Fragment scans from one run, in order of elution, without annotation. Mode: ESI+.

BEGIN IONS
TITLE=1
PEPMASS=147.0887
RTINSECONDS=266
100.094 20
107.050 37
120.112 64
121.968 51
124.109 47
128.015 16
128.948 48
129.114 100
130.138 14
130.970 67
131.054 32
132.069 94
141.137 97
141.897 38
144.986 43
147.089 80
END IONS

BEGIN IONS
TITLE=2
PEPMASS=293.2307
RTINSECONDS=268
100.992 24
102.065 30
130.922 16
135.117 17
140.113 19
142.125 21
144.988 18
156.980 13
160.133 100
161.135 22
168.974 22
185.003 20
188.061 21
194.035 21
203.995 20
233.085 18
235.941 18
273.221 20
277.869 12
291.171 18
END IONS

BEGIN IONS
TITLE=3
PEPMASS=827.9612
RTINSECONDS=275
135.001 20
243.052 17
270.037 26
283.142 12
295.113 18
385.949 12
426.889 15
465.241 14
465.950 13
489.897 12
501.911 13
528.807 12
546.917 13
569.232 14
585.995 13
603.950 16
630.483 16
664.355 15
671.999 15
683.047 15
695.922 11
699.781 12
701.973 11
712.919 11
729.970 16
743.452 15
748.860 16
757.950 15
763.136 16
765.193 18
765.837 12
788.879 11
806.952 14
823.560 12
825.969 100
827.958 33
END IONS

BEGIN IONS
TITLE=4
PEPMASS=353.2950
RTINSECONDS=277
144.096 100
162.138 52
191.011 17
220.181 17
294.980 56
298.975 50
299.836 41
299.925 26
299.970 74
300.981 44
311.856 61
331.285 63
351.219 65
351.282 81
END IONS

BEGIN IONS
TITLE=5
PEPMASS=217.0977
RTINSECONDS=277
81.903 57
94.952 74
97.101 93
122.100 87
123.113 37
128.985 96
130.999 74
150.987 78
153.916 98
174.216 82
175.016 98
176.136 100
177.006 80
189.154 59
193.027 96
201.018 93
215.029 85
215.052 72
215.093 63
END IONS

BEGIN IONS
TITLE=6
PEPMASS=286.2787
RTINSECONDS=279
101.060 21
101.094 36
135.004 22
149.127 23
160.011 27
173.154 35
193.988 20
199.068 27
215.204 27
242.973 23
245.045 41
271.206 24
284.161 22
284.298 22
286.277 100
END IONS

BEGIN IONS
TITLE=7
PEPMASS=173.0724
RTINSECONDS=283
98.979 47
103.004 50
104.112 40
115.035 43
128.991 39
129.952 36
131.928 36
138.118 54
150.015 38
155.108 51
171.063 100
END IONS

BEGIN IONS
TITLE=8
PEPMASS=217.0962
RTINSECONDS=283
98.989 73
131.951 100
149.052 79
158.975 100
173.010 98
174.986 82
178.070 75
179.190 75
181.089 84
185.049 80
197.169 25
199.003 84
199.062 70
201.849 62
215.058 73
215.089 61
215.169 86
END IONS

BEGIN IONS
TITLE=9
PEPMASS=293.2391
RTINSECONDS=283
135.087 18
140.111 17
142.121 16
156.950 13
160.135 55
161.144 16
166.051 7
189.047 19
202.109 13
234.022 17
259.071 16
259.113 21
261.949 16
273.215 17
273.745 13
293.240 100
END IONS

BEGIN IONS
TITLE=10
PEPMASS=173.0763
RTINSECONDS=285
115.041 7
132.004 16
140.948 18
148.011 14
154.957 7
171.060 25
171.139 19
173.077 100
END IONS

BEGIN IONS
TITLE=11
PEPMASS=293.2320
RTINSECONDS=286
85.917 9
94.066 7
107.087 6
123.111 7
142.125 12
146.996 9
149.125 5
159.964 6
160.134 100
161.138 14
162.130 6
177.158 8
187.004 8
191.146 6
191.245 10
201.968 9
207.059 6
213.009 11
218.863 5
221.121 8
222.184 7
233.043 9
273.097 6
273.216 22
291.008 6
291.113 9
291.192 6
291.236 6
END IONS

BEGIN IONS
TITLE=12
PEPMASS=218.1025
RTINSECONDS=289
88.081 60
131.965 68
156.888 91
158.021 89
159.956 46
162.006 25
166.041 100
174.987 61
178.971 79
179.995 81
201.787 21
209.106 72
210.068 11
END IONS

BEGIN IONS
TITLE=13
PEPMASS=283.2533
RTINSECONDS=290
100.998 91
146.953 93
178.171 100
188.954 69
222.015 22
225.256 91
227.199 61
240.956 26
241.225 59
244.995 80
248.248 87
265.245 57
266.263 30
281.010 85
281.153 80
281.200 28
283.256 78
END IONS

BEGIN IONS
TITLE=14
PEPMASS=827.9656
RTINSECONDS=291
403.471 16
410.968 14
413.255 13
434.887 18
496.873 20
501.978 15
527.088 26
535.238 14
538.198 16
550.950 25
588.035 14
605.932 11
607.913 15
614.984 16
632.879 21
649.066 16
655.057 21
672.169 11
683.802 9
688.410 10
700.024 13
710.413 24
726.876 13
730.115 12
758.552 24
760.845 18
780.862 17
783.172 9
786.802 10
787.030 16
816.596 20
823.949 19
825.309 12
825.962 100
826.172 12
827.961 67
END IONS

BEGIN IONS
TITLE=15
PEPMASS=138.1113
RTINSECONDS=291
107.079 34
121.090 50
136.114 100
END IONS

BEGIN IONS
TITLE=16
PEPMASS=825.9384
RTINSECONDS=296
150.926 49
283.936 40
302.945 57
311.161 45
353.011 41
359.030 92
386.235 39
476.986 45
493.021 43
527.938 42
539.251 37
549.186 41
561.298 59
568.017 40
587.263 37
642.346 48
657.382 48
666.896 49
675.000 41
693.924 42
717.832 72
719.913 49
727.429 37
730.104 51
736.404 58
736.907 37
753.300 45
754.551 67
759.644 51
766.848 100
774.381 57
778.995 51
787.047 45
823.014 51
823.669 96
824.057 46
END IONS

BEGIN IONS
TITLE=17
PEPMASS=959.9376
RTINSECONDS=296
154.099 67
154.927 71
167.191 83
235.168 55
263.087 81
270.259 53
318.157 78
359.034 60
398.979 53
425.916 66
465.284 97
495.973 59
512.249 74
558.750 71
587.924 53
592.846 59
676.872 64
690.061 81
705.008 72
706.885 64
728.820 69
760.878 53
772.687 48
784.242 52
792.791 62
828.955 67
845.607 55
852.020 59
873.907 79
878.973 48
881.802 45
893.963 78
897.108 67
942.918 48
950.002 50
957.985 100
END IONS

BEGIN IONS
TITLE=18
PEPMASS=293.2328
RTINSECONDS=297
112.952 23
121.106 26
139.116 20
142.137 23
160.131 100
161.141 26
225.047 21
246.046 12
249.146 14
251.952 26
273.222 24
291.117 23
END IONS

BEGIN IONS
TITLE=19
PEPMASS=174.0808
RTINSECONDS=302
83.096 74
111.105 96
129.111 100
131.928 76
132.002 90
153.955 70
155.111 96
158.122 96
172.098 52
END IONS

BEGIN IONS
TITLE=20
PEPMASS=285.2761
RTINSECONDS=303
80.872 21
98.991 29
103.079 34
141.040 40
142.021 36
154.131 26
161.028 38
173.160 42
201.078 44
239.146 24
240.219 21
244.995 32
247.240 37
283.109 12
283.152 21
285.277 100
END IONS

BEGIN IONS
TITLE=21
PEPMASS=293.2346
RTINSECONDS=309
75.086 25
86.068 28
100.075 25
102.093 23
146.114 21
160.133 100
161.063 29
161.142 28
166.937 30
198.053 5
258.863 13
273.220 25
291.181 19
END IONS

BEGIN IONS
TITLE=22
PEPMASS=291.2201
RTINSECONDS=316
125.969 14
142.126 35
144.101 33
150.096 18
160.132 100
169.953 12
206.124 34
224.039 29
229.846 5
231.106 28
231.148 19
261.074 21
264.170 30
266.322 20
273.214 66
289.015 30
289.130 31
289.219 27
END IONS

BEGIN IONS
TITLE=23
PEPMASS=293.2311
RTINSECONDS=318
79.971 7
98.102 19
142.120 18
146.083 16
160.134 100
161.134 40
177.022 8
235.074 17
273.205 17
275.238 12
291.130 14
END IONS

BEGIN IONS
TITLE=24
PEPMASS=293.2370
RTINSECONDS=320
89.062 16
89.075 10
131.960 12
135.080 10
142.124 45
155.034 29
156.893 20
158.109 20
159.069 18
160.133 100
160.183 10
161.060 19
161.136 19
169.119 30
220.175 20
231.902 5
234.056 18
250.986 30
260.980 17
273.215 19
273.219 34
277.226 23
291.152 15
291.218 15
291.246 18
END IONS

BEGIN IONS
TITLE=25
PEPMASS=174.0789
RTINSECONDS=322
75.991 98
132.009 100
136.993 15
140.106 27
147.093 87
150.018 63
157.999 60
172.168 62
END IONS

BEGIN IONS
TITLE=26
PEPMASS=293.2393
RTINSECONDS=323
100.077 15
142.122 11
154.049 15
160.135 100
161.063 12
161.134 12
180.064 8
228.051 8
234.967 18
235.074 16
239.109 3
240.286 2
273.222 13
274.219 14
286.875 11
291.117 15
291.151 15
291.229 11
END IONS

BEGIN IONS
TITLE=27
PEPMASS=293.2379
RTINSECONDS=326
75.035 16
98.098 23
99.902 16
112.918 19
140.106 18
152.121 26
160.135 100
161.136 18
187.990 19
213.020 23
272.147 16
275.222 6
291.107 31
291.161 24
END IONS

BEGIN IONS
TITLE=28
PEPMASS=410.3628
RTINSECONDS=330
108.089 20
123.125 74
182.175 9
196.170 58
226.827 45
247.243 53
273.126 47
276.035 39
293.761 53
305.156 53
320.116 76
320.939 79
323.658 42
326.906 45
333.313 67
338.335 79
341.229 47
350.995 44
352.174 65
353.034 100
353.120 11
353.262 30
357.008 21
365.233 44
367.221 53
369.224 53
385.829 24
392.203 58
407.193 50
407.482 35
END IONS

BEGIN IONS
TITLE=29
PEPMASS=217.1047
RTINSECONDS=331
87.073 9
131.002 5
142.999 11
143.137 3
145.017 11
152.977 11
174.996 10
177.054 11
201.075 8
215.087 13
217.105 100
END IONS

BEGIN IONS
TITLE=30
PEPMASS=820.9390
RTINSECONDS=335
170.024 69
233.092 53
297.093 61
310.915 63
343.840 59
353.030 59
357.008 57
365.321 75
459.009 61
476.942 69
491.904 100
506.250 73
538.905 49
545.787 41
556.912 96
569.237 20
610.935 65
640.516 59
646.944 88
651.695 31
680.097 55
693.453 84
705.505 53
717.832 67
725.825 47
727.107 47
729.014 20
731.127 90
736.334 82
743.013 71
754.437 100
756.357 49
763.857 55
766.174 78
769.002 84
816.591 55
END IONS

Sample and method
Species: Homo sapiens
Acquired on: maXis
Study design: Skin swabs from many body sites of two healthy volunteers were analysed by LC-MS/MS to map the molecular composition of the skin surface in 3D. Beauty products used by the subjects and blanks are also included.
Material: skin swab
Extract: ethanol-water (1:1)
Clinical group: healthy
Method: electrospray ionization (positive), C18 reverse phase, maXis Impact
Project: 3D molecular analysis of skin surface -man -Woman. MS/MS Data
